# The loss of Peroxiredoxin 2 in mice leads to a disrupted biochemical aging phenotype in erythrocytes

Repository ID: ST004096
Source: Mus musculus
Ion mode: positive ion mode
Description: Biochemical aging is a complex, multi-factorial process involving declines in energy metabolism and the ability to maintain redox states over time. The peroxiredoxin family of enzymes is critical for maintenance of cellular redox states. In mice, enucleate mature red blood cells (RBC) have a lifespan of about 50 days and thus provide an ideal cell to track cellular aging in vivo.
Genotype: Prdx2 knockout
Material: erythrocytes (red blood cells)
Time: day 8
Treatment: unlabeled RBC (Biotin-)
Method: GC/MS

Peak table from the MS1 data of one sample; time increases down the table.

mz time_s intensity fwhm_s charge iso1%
220.4 245 1.5e5 1 - -
193.1 245 1.5e5 1 - -
70.1 245 1.5e5 3 - -
167.7 245 1.3e5 1 - -
119.0 245 1.3e5 1 - -
268.2 245 1.3e5 1 1 11
143.9 245 1.3e5 1 - -
178.4 245 1.2e5 1 - -
86.1 245 1.2e5 3 - -
99.2 245 1.2e5 1 - -
250.3 245 1.1e5 1 - -
172.5 245 1.1e5 1 - -
116.1 245 1.1e5 2 - -
121.1 245 9.5e4 1 - -
159.0 245 9.4e4 1 - -
190.1 245 9.3e4 1 - -
122.1 245 9.2e4 1 - -
196.2 245 9.1e4 1 - -
57.1 245 9.1e4 1 - -
129.0 245 8.8e4 2 - -
114.2 245 8.8e4 1 - -
85.0 245 8.6e4 1 - -
167.2 245 8.6e4 1 - -
117.9 245 7.7e4 2 - -
136.3 245 6.6e4 1 - -
130.6 245 2.9e5 1 - -
135.0 245 2.1e5 1 - -
58.1 245 1.6e5 1 - -
103.1 245 1.4e5 1 - -
177.8 245 1.2e5 1 - -
120.1 245 1.2e5 3 - -
206.1 245 9.3e4 1 - -
63.0 245 8.8e4 1 - -
176.8 245 8.8e4 2 - -
80.9 245 7.0e4 2 - -
187.8 245 1.6e5 2 - -
134.0 245 8.1e4 2 - -
120.5 246 6.4e4 1 - -
146.6 247 1.8e5 2 - -
125.0 247 1.7e5 1 - -
56.1 247 1.5e5 1 - -
68.1 247 8.6e4 1 - -
82.1 247 8.0e4 1 - -
80.1 247 6.4e4 1 - -
110.1 247 1.6e5 1 1 16
102.1 247 1.2e5 1 - -
55.1 247 7.8e4 4 - -
282.2 247 7.2e4 2 - -
101.2 247 6.6e4 2 - -
66.1 247 6.5e4 5 - -
206.0 248 7.5e4 3 - -
206.4 249 2.3e5 2 - -
295.1 249 2.2e5 1 1 29
205.5 249 9.2e4 2 - -
146.2 249 9.8e4 6 - -
190.2 249 7.7e4 2 - -
189.1 249 6.1e4 1 - -
96.1 250 9.5e4 2 - -
318.2 251 9.1e4 2 - -
317.8 251 1.6e5 1 1 31
95.5 251 1.0e5 1 - -
225.1 252 1.3e5 1 1 19
149.2 252 7.1e4 3 - -
173.2 253 1.4e5 1 - -
283.1 253 6.2e4 3 - -
131.2 253 3.0e5 1 - -
85.3 253 1.7e5 1 - -
58.1 253 1.4e5 2 - -
59.1 253 1.2e5 2 - -
130.1 253 1.1e5 2 - -
116.1 253 9.7e4 2 - -
174.2 253 7.8e4 1 - -
55.1 253 6.1e4 2 - -
56.2 253 1.1e5 2 - -
57.1 253 7.1e4 3 - -
70.9 253 6.6e4 2 - -
229.1 253 6.2e4 2 - -
84.5 253 7.0e4 1 - -
151.2 253 6.4e4 3 - -
206.4 254 1.2e5 2 - -
120.2 254 8.9e4 1 - -
169.8 254 7.6e4 2 - -
172.1 254 1.2e5 2 - -
70.0 254 7.4e4 3 - -
187.3 254 1.2e5 1 - -
66.0 254 9.5e4 3 - -
119.8 256 7.7e4 3 - -
78.1 256 8.9e4 2 - -
187.4 257 1.0e5 2 - -
57.1 258 1.8e5 1 - -
65.2 258 6.5e4 1 - -
280.7 258 8.2e4 1 - -
206.4 258 1.7e5 1 - -
295.2 259 8.6e4 2 - -
156.2 259 8.3e4 1 - -
97.9 259 9.7e4 1 - -
176.2 260 1.1e5 1 - -
128.1 260 1.4e5 2 - -
172.4 260 6.9e4 2 - -
151.2 261 1.6e5 1 - -
84.1 261 7.8e4 6 - -
114.2 261 2.5e5 2 - -
143.1 261 8.2e4 2 - -
64.4 261 6.8e4 2 - -
177.1 261 6.1e4 1 - -
128.6 261 3.1e5 1 - -
56.1 261 2.6e5 1 - -
203.1 261 2.4e5 1 - -
51.0 261 2.3e5 1 - -
105.0 261 2.2e5 1 - -
53.0 261 2.1e5 1 - -
86.1 261 1.8e5 1 - -
186.8 261 1.5e5 2 - -
100.4 261 1.5e5 2 - -
85.1 261 1.4e5 1 - -
217.3 261 1.3e5 1 - -
142.7 261 1.1e5 2 - -
204.1 261 9.2e4 1 - -
68.4 261 6.2e4 2 - -
218.5 262 3.2e5 1 - -
94.1 262 1.9e5 1 - -
203.3 262 1.7e5 1 - -
113.8 262 1.4e5 1 - -
104.1 262 1.1e5 1 - -
112.8 262 9.3e4 1 - -
99.0 262 9.2e4 2 - -
81.0 262 8.0e4 1 - -
54.3 262 7.7e4 1 - -
78.0 262 7.6e4 2 - -
93.1 262 6.7e4 2 - -
96.0 262 1.2e5 3 - -
66.2 264 7.2e4 2 - -
220.8 265 2.4e5 2 - -
103.1 265 1.7e5 1 1 14
223.2 265 1.2e5 1 - -
206.1 265 8.6e4 2 - -
205.2 265 7.5e4 3 - -
222.2 265 2.3e5 1 - -
96.0 266 9.2e4 4 - -
187.8 266 1.1e5 2 - -
170.1 266 1.0e5 2 - -
225.9 267 6.5e4 2 - -
318.4 267 7.7e4 2 - -
68.5 267 7.4e4 2 - -
151.1 267 6.8e4 2 - -
58.1 267 1.6e5 1 - -
146.3 267 1.5e5 3 - -
69.1 267 1.5e5 1 - -
272.2 267 1.4e5 1 - -
86.1 267 8.2e4 4 - -
78.0 267 6.6e4 3 - -
71.8 268 3.0e5 2 - -
225.1 268 2.6e5 1 - -
148.1 268 2.4e5 1 - -
100.1 268 2.0e5 1 - -
318.0 268 1.9e5 1 - -
242.1 268 1.7e5 1 - -
59.1 268 1.5e5 1 - -
56.1 268 1.2e5 2 - -
149.2 268 1.0e5 2 - -
102.2 268 9.0e4 1 - -
83.9 268 6.4e4 2 - -
243.3 268 6.1e4 1 - -
133.1 268 9.7e4 2 - -
206.2 268 7.7e4 1 - -
190.2 268 7.0e4 2 - -
209.1 268 9.8e4 2 - -
57.1 268 7.0e4 1 - -
189.2 269 9.3e4 2 - -
282.2 269 6.6e4 3 - -
102.0 270 1.3e5 1 - -
118.1 270 1.2e5 1 - -
159.5 270 1.0e5 1 - -
145.9 270 7.8e4 1 - -
209.3 270 8.4e4 2 1 18
281.2 270 1.9e5 3 - -
120.4 270 7.7e4 1 - -
146.5 271 1.5e5 1 - -
206.4 271 1.1e5 1 - -
131.1 271 7.9e4 3 - -
68.7 272 1.1e5 2 - -
208.5 273 1.2e5 1 - -
58.8 273 7.5e4 2 - -
208.1 274 1.4e5 7 - -
267.2 274 6.1e4 2 - -
192.5 274 6.1e4 1 - -
120.0 274 1.2e5 2 - -
96.0 274 9.4e4 2 - -
221.4 275 6.3e4 1 - -
116.1 275 8.4e4 2 - -
209.1 275 7.6e4 2 - -
55.1 275 6.3e4 4 - -
169.8 275 6.6e4 3 - -
206.6 276 2.1e5 2 - -
100.0 276 7.2e4 5 - -
132.9 276 1.0e5 2 - -
217.2 276 1.4e5 1 - -
66.1 276 9.6e4 2 - -
216.6 276 7.4e4 2 - -
131.0 276 6.8e4 2 - -
146.2 277 1.7e5 2 - -
72.4 277 2.7e5 3 - -
187.8 277 9.0e4 2 - -
170.2 278 7.6e4 2 1 20
192.2 278 1.8e5 3 - -
133.2 278 8.4e4 2 - -
190.4 278 7.3e4 3 - -
84.1 278 7.3e4 3 - -
189.9 278 1.1e5 2 - -
163.2 278 8.8e4 1 - -
68.6 278 6.9e4 2 - -
145.3 279 7.1e4 1 - -
86.1 279 6.3e4 3 - -
146.3 281 1.6e5 2 - -
101.1 281 2.4e5 1 - -
116.0 281 1.7e5 2 - -
71.1 281 1.6e5 1 - -
103.0 281 1.3e5 1 - -
98.2 281 7.2e4 1 - -
102.2 281 6.8e4 1 - -
204.1 281 6.5e4 2 - -
88.1 281 6.4e4 2 - -
172.2 281 6.4e4 1 - -
118.2 281 6.3e4 1 - -
141.8 282 1.9e5 1 - -
281.1 282 1.2e5 3 - -
187.1 282 1.1e5 1 - -
100.2 282 6.4e4 2 - -
96.1 282 1.0e5 3 - -
68.0 283 7.8e4 2 - -
107.0 283 1.7e5 1 - -
126.0 283 1.5e5 2 - -
67.1 283 1.4e5 1 - -
97.0 283 1.1e5 2 - -
104.0 283 1.1e5 2 - -
144.2 283 1.1e5 1 - -
60.1 283 1.1e5 2 - -
80.8 283 9.0e4 3 - -
254.5 283 8.2e4 1 - -
269.2 283 7.2e4 2 - -
206.1 283 6.8e4 2 - -
108.2 283 6.4e4 1 - -
241.2 283 6.1e4 1 - -
63.0 284 2.8e5 1 - -
131.2 284 2.8e5 1 1 18
83.2 284 2.8e5 2 - -
99.1 284 2.3e5 1 - -
270.3 284 2.2e5 1 - -
50.4 284 1.5e5 2 - -
195.9 284 1.5e5 1 - -
68.3 284 1.4e5 3 - -
81.3 284 1.3e5 2 - -
53.1 284 9.9e4 2 - -
61.1 284 9.9e4 1 - -
90.1 284 9.4e4 1 - -
135.1 284 8.4e4 2 - -
64.1 284 7.4e4 2 - -
82.2 284 7.3e4 1 - -
111.1 284 7.3e4 1 - -
62.0 284 7.0e4 1 - -
193.2 284 1.1e5 3 - -
89.1 284 1.0e5 1 - -
112.3 284 8.6e4 2 - -
106.2 284 7.9e4 1 - -
119.0 284 9.9e4 3 - -
91.0 284 9.6e4 1 - -
173.1 284 6.2e4 1 - -
145.2 284 1.6e5 2 - -
146.2 285 2.7e5 1 - -
189.5 285 2.3e5 1 - -
71.7 285 1.9e5 2 - -
100.1 285 2.9e5 2 - -
191.1 285 2.4e5 1 - -
94.0 285 2.2e5 1 - -
218.1 285 1.9e5 1 - -
133.0 285 1.7e5 1 - -
66.1 285 1.7e5 1 - -
101.0 285 1.0e5 1 - -
102.3 285 7.7e4 3 - -
87.7 285 6.9e4 1 - -
187.8 286 1.0e5 2 - -
69.1 286 2.6e5 2 - -
96.2 286 2.4e5 1 - -
68.1 286 2.1e5 1 - -
169.3 286 1.1e5 1 - -
187.3 287 6.3e4 4 - -
71.2 287 7.5e4 2 - -
206.1 287 7.8e4 2 - -
146.2 288 1.2e5 2 - -
66.1 288 6.9e4 1 - -
282.1 289 6.3e4 2 - -
86.1 291 8.9e4 2 - -
189.1 291 7.4e4 3 - -
84.2 291 7.3e4 1 - -
89.0 291 3.2e5 1 - -
91.2 291 3.0e5 1 - -
70.1 291 2.9e5 1 - -
54.2 291 2.8e5 1 - -
57.1 291 2.1e5 1 - -
80.1 291 1.4e5 2 - -
79.1 291 1.4e5 1 - -
58.1 291 1.4e5 2 - -
97.0 291 9.9e4 2 - -
53.1 291 9.6e4 2 - -
60.1 291 8.8e4 2 - -
93.1 291 7.0e4 1 - -
61.1 291 2.8e5 2 1 9
90.7 291 1.8e5 2 - -
209.1 291 1.1e5 1 - -
107.0 291 1.0e5 2 - -
355.2 291 7.1e4 2 - -
169.2 292 1.3e5 1 - -
78.0 292 9.7e4 2 - -
170.3 292 6.9e4 1 - -
154.1 292 2.0e5 1 1 9
206.2 292 9.0e4 1 - -
146.2 293 8.7e4 2 - -
203.3 293 1.8e5 1 - -
87.2 293 1.3e5 1 - -
189.2 293 1.1e5 2 - -
116.1 293 1.0e5 1 - -
142.3 293 9.8e4 2 - -
59.1 293 2.5e5 1 - -
56.1 293 2.0e5 1 - -
281.2 293 2.0e5 4 - -
76.1 293 1.5e5 2 - -
267.2 293 8.3e4 2 - -
190.3 293 7.4e4 2 - -
132.8 294 1.3e5 2 - -
266.9 294 9.3e4 2 1 29
193.2 294 6.6e4 2 - -
205.8 295 9.1e4 1 - -
66.9 295 8.8e4 2 - -
150.1 295 7.2e4 1 - -
133.1 295 2.9e5 1 - -
146.6 295 2.7e5 3 - -
100.4 295 2.7e5 2 - -
86.1 295 2.3e5 1 - -
205.1 295 2.1e5 1 - -
80.2 295 1.5e5 1 - -
177.1 295 1.5e5 1 - -
71.1 295 1.3e5 1 - -
85.3 295 1.0e5 1 - -
55.0 295 9.9e4 2 - -
175.1 295 9.7e4 1 - -
129.9 295 9.0e4 2 - -
116.2 295 8.7e4 1 - -
174.3 295 7.2e4 1 - -
134.1 295 6.4e4 1 - -
131.1 295 2.5e5 1 - -
57.0 295 1.6e5 1 - -
100.1 295 1.5e5 3 - -
145.1 295 1.5e5 1 - -
61.1 295 1.4e5 1 - -
87.1 295 1.4e5 1 - -
117.1 295 1.3e5 1 - -
132.1 295 1.3e5 1 - -
105.0 295 8.6e4 1 - -
52.1 295 7.7e4 1 - -
65.3 295 7.2e4 2 - -
60.0 295 7.0e4 1 - -
225.2 295 6.9e4 1 - -
99.3 295 6.5e4 2 - -
209.1 297 1.1e5 5 - -
148.3 297 9.5e4 2 - -
71.5 298 9.1e4 1 - -
190.8 299 1.0e5 3 - -
148.1 299 1.2e5 3 - -
72.0 299 1.9e5 4 - -
149.1 299 9.1e4 2 - -
280.9 300 1.2e5 1 - -
144.0 300 1.1e5 2 - -
131.1 301 1.4e5 2 - -
129.3 301 1.1e5 1 - -
128.5 301 6.4e4 1 - -
144.3 301 1.4e5 2 - -
117.0 301 1.2e5 1 - -
86.1 301 1.0e5 2 - -
203.1 301 8.4e4 2 - -
58.2 301 8.3e4 2 - -
145.3 301 8.6e4 2 - -
143.3 301 6.4e4 2 - -
57.1 301 7.2e4 3 - -
132.7 301 7.1e4 2 - -
354.6 302 2.9e5 1 - -
266.0 302 1.2e5 2 - -
96.0 302 1.0e5 2 - -
221.2 302 8.4e4 2 - -
265.0 302 8.3e4 2 - -
251.3 302 6.6e4 1 - -
269.1 302 3.0e5 1 1 22
206.3 302 1.2e5 3 - -
323.0 302 1.1e5 1 1 15
353.6 302 1.1e5 1 - -
205.1 302 9.2e4 1 - -
193.1 302 8.2e4 2 - -
71.0 302 7.3e4 1 - -
100.2 302 7.1e4 2 - -
216.2 302 6.8e4 2 1 17
251.0 302 1.1e5 2 - -
